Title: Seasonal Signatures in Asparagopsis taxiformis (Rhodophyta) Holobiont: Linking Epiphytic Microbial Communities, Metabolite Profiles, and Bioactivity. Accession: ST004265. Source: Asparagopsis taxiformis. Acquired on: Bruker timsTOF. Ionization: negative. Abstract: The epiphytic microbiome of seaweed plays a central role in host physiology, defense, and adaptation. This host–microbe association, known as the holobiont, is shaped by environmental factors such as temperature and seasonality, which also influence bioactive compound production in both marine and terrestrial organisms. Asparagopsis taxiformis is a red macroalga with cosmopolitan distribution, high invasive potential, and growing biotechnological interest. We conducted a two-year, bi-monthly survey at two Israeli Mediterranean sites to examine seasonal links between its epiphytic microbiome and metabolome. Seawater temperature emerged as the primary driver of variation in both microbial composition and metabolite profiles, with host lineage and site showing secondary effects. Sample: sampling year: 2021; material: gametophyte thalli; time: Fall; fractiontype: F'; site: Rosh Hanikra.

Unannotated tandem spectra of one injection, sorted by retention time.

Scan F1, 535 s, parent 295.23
255.24 / 100 | 295.26 / 75

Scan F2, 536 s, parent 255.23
237.22 / 1 | 255.23 / 100 | 255.25 / 2

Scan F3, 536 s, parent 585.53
255.23 / 100 | 256.24 / 15

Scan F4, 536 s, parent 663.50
126.91 / 6 | 255.23 / 100 | 256.24 / 19 | 257.24 / 3 | 389.25 / 2 | 405.28 / 2 | 407.27 / 60 | 408.27 / 15 | 409.25 / 2 | 409.27 / 3 | 455.60 / 2

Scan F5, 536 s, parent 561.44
229.18 / 2 | 255.23 / 100 | 256.24 / 14 | 303.23 / 4 | 305.20 / 3 | 305.25 / 7 | 306.20 / 2

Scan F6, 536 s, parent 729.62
126.91 / 13 | 255.23 / 100 | 256.24 / 13 | 473.39 / 4

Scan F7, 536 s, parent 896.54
255.23 / 100 | 256.24 / 16

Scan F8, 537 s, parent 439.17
126.91 / 100

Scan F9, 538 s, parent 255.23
237.22 / 1 | 255.23 / 100 | 255.25 / 1

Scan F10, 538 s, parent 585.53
255.23 / 100 | 256.24 / 15

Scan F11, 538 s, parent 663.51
126.90 / 9 | 172.84 / 2 | 196.04 / 3 | 240.86 / 2 | 255.23 / 100 | 256.24 / 11 | 257.24 / 5 | 363.18 / 3 | 405.29 / 3 | 407.27 / 47 | 408.27 / 7 | 409.26 / 3 | 531.38 / 3 | 617.47 / 6

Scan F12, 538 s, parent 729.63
126.91 / 9 | 228.83 / 3 | 255.23 / 100 | 256.24 / 13 | 473.38 / 5

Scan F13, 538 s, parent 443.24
112.98 / 100 | 365.17 / 88

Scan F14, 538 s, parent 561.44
126.90 / 3 | 255.23 / 100 | 256.24 / 12 | 303.23 / 3 | 305.20 / 3 | 305.25 / 3

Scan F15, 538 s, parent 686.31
126.90 / 67 | 244.18 / 17 | 255.24 / 66 | 256.24 / 25 | 312.29 / 51 | 355.32 / 100

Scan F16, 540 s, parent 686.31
126.90 / 24 | 255.23 / 31 | 312.29 / 16 | 355.32 / 100 | 356.33 / 30 | 551.90 / 8 | 586.26 / 7 | 655.41 / 7 | 686.39 / 8

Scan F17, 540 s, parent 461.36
461.36 / 100

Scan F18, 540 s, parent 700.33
126.90 / 42 | 255.23 / 17 | 305.00 / 13 | 312.29 / 100 | 476.27 / 18 | 477.28 / 14 | 496.28 / 16 | 516.29 / 19 | 641.57 / 27 | 642.58 / 15

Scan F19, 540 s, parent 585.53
255.23 / 100 | 256.24 / 14

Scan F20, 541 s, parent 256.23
255.23 / 100 | 256.24 / 17 | 257.24 / 2

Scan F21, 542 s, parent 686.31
126.90 / 28 | 255.23 / 19 | 258.85 / 11 | 333.08 / 10 | 355.32 / 100 | 356.29 / 8 | 356.32 / 34

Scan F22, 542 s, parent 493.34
255.23 / 45 | 363.19 / 32 | 493.34 / 100

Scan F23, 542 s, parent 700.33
126.91 / 44 | 255.23 / 22 | 296.26 / 15 | 312.29 / 100 | 314.29 / 17 | 456.27 / 25 | 496.28 / 17 | 516.28 / 14 | 641.57 / 40 | 642.58 / 20

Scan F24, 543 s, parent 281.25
236.31 / 5 | 281.25 / 100

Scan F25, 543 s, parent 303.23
180.01 / 6 | 219.09 / 7 | 233.23 / 5 | 255.23 / 13 | 256.24 / 100 | 257.24 / 16 | 303.23 / 98

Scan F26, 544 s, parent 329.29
221.15 / 3 | 244.23 / 3 | 281.25 / 3 | 282.25 / 3 | 283.26 / 3 | 311.28 / 14 | 312.28 / 2 | 313.26 / 7 | 329.29 / 100

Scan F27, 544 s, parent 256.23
237.22 / 6 | 256.24 / 100

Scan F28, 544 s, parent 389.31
389.31 / 100

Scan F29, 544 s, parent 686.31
126.90 / 18 | 255.24 / 10 | 312.29 / 12 | 355.32 / 100 | 407.27 / 10 | 641.57 / 17

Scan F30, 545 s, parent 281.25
281.25 / 100

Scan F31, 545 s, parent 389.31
329.29 / 100

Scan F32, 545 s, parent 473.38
387.27 / 21 | 473.36 / 21 | 473.38 / 100

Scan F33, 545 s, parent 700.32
126.90 / 25 | 255.23 / 12 | 281.25 / 21 | 305.00 / 21 | 312.29 / 100 | 313.29 / 27 | 476.28 / 25 | 496.28 / 14 | 497.29 / 13 | 516.28 / 25 | 517.28 / 16 | 560.28 / 13 | 641.57 / 47 | 642.57 / 23

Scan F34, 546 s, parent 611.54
126.90 / 2 | 281.25 / 100 | 282.25 / 17 | 533.35 / 2

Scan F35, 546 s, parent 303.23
219.09 / 3 | 255.23 / 6 | 256.24 / 40 | 257.24 / 8 | 289.17 / 4 | 303.23 / 100 | 303.25 / 5

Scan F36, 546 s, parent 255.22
237.22 / 1 | 255.23 / 100

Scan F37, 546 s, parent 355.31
255.23 / 3 | 256.24 / 2 | 310.32 / 2 | 355.32 / 100

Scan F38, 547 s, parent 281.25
281.25 / 100

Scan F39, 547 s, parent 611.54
281.25 / 100 | 282.25 / 18

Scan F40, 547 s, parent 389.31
215.17 / 100

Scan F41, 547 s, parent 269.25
268.23 / 33 | 269.25 / 100

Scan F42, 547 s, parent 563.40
126.91 / 2 | 229.18 / 5 | 243.20 / 4 | 255.23 / 6 | 281.25 / 100 | 282.25 / 13

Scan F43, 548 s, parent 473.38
126.90 / 29 | 473.37 / 23 | 473.39 / 100

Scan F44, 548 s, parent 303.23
189.02 / 3 | 204.84 / 2 | 255.23 / 4 | 256.24 / 37 | 257.24 / 4 | 303.23 / 100

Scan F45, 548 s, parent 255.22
237.22 / 1 | 255.23 / 100 | 255.26 / 1

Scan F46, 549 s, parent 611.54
281.25 / 100 | 282.25 / 15

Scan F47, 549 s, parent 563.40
126.90 / 4 | 229.18 / 5 | 243.20 / 6 | 255.23 / 6 | 256.24 / 2 | 281.25 / 100 | 282.25 / 16 | 563.40 / 3

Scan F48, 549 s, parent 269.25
269.25 / 100

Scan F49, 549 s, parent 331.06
126.91 / 67 | 282.25 / 19 | 283.26 / 32 | 311.28 / 19 | 312.28 / 22 | 329.29 / 100 | 331.06 / 85 | 331.27 / 40 | 331.29 / 37

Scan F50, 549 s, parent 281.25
281.25 / 100

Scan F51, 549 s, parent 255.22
237.22 / 1 | 255.23 / 100
